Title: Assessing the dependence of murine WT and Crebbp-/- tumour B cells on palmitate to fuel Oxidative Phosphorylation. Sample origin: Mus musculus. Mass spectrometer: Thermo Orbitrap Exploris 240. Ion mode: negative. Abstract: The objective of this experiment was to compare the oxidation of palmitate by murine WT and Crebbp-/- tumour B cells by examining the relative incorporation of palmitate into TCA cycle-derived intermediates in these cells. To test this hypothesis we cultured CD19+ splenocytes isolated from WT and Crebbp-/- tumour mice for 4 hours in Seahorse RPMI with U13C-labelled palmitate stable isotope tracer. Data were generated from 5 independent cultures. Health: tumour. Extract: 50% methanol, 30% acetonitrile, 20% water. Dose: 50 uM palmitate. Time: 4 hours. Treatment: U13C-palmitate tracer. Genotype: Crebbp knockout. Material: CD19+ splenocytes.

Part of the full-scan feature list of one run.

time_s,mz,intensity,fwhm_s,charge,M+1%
627,111.009,1.5e5,8,-,-
627,178.026,1.3e5,8,-,-
627,86.033,1.0e5,8,-,-
627,133.033,7.7e4,7,-,-
627,113.015,6.5e4,7,-,-
628,177.023,3.6e5,5,-,-
628,254.875,7.8e4,140,-,-
628,112.012,7.1e4,7,-,-
628,179.029,3.7e4,7,-,-
629,78.959,7.2e5,38,-,-
630,220.900,4.0e4,125,-,-
633,116.929,7.2e5,4,-,-
634,272.883,4.6e5,4,-,-
634,195.906,3.2e5,4,-,-
634,197.895,2.3e5,5,-,-
634,98.967,1.3e5,37,-,-
634,178.884,1.2e5,4,-,-
634,273.883,1.1e5,7,-,-
635,290.968,6.1e4,8,-,-
635,547.975,5.5e4,78,-,-
636,358.869,4.5e4,76,-,-
637,238.910,1.5e5,147,-,-
638,189.040,4.2e4,18,-,-
638,527.970,3.7e4,90,-,-
639,314.880,2.1e5,40,-,-
639,154.966,1.1e5,20,-,-
640,174.947,6.7e5,33,-,-
640,98.967,1.1e5,8,-,-
640,604.070,7.8e4,8,-,-
641,276.895,7.2e4,115,-,-
641,314.893,4.1e4,58,-,-
642,428.016,1.8e5,130,-,-
643,149.009,8.9e4,70,-,-
643,461.160,4.6e4,127,-,-
644,442.017,1.7e5,31,1,15
644,209.030,1.3e5,96,-,-
645,136.962,8.7e4,179,-,-
645,198.954,3.8e4,226,-,-
646,396.854,3.8e4,95,-,-
646,336.875,3.7e4,48,-,-
649,326.916,9.3e4,8,-,-
649,165.058,8.9e4,18,-,-
649,328.920,8.2e4,8,-,-
649,248.939,6.7e4,8,-,-
649,250.942,6.5e4,9,-,-
649,246.936,5.5e4,8,-,-
649,325.916,3.6e4,10,-,-
650,324.914,7.1e4,10,-,-
651,272.883,5.6e5,4,-,-
651,350.860,1.3e5,6,-,-
651,273.883,1.2e5,5,-,-
653,390.950,3.9e4,48,-,-
654,98.967,1.2e5,272,-,-
655,252.924,4.1e5,68,-,-
655,312.891,1.9e5,62,-,-
655,116.983,1.1e5,39,-,-
655,205.035,8.6e4,55,-,-
656,348.912,7.7e4,57,-,-
657,136.950,5.5e4,132,-,-
658,117.929,4.5e5,4,-,-
658,192.911,1.5e5,5,-,-
658,118.918,1.3e5,4,-,-
658,196.910,6.1e4,12,-,-
658,330.039,3.7e4,148,-,-
660,96.960,6.6e5,24,-,-
660,330.902,1.7e5,61,-,-
660,386.035,4.3e4,90,-,-
661,174.947,6.7e5,42,-,-
661,176.936,4.5e5,28,-,-
661,253.924,5.1e4,56,-,-
662,482.961,8.6e4,66,-,-
663,139.007,3.8e5,121,-,-
663,193.026,2.8e5,7,-,-
663,312.972,7.1e4,71,-,-
663,184.986,5.5e4,51,-,-
663,313.004,5.1e4,64,-,-
664,234.914,2.8e5,68,-,-
667,286.013,2.2e5,156,-,-
667,76.988,4.9e4,36,-,-
668,193.026,5.1e5,5,-,-
668,260.892,7.3e4,122,-,-
670,449.998,7.8e4,104,-,-
671,170.997,7.2e5,42,-,-
672,278.890,3.7e4,123,-,-
673,519.145,4.8e4,128,-,-
674,195.033,1.9e5,18,-,-
674,579.027,1.4e5,10,1,30
674,152.927,8.3e4,233,-,-
674,113.061,4.5e4,193,-,-
675,194.030,2.9e5,44,-,-
675,192.023,2.8e5,36,-,-
675,173.009,8.4e4,26,-,-
675,175.016,4.9e4,27,-,-
676,193.026,6.3e5,11,-,-
676,196.036,7.7e4,37,-,-
681,272.883,4.9e5,7,-,-
681,117.929,2.7e5,7,-,-
681,273.883,9.3e4,7,-,-
681,196.910,4.5e4,11,-,-
681,178.884,3.6e4,12,-,-
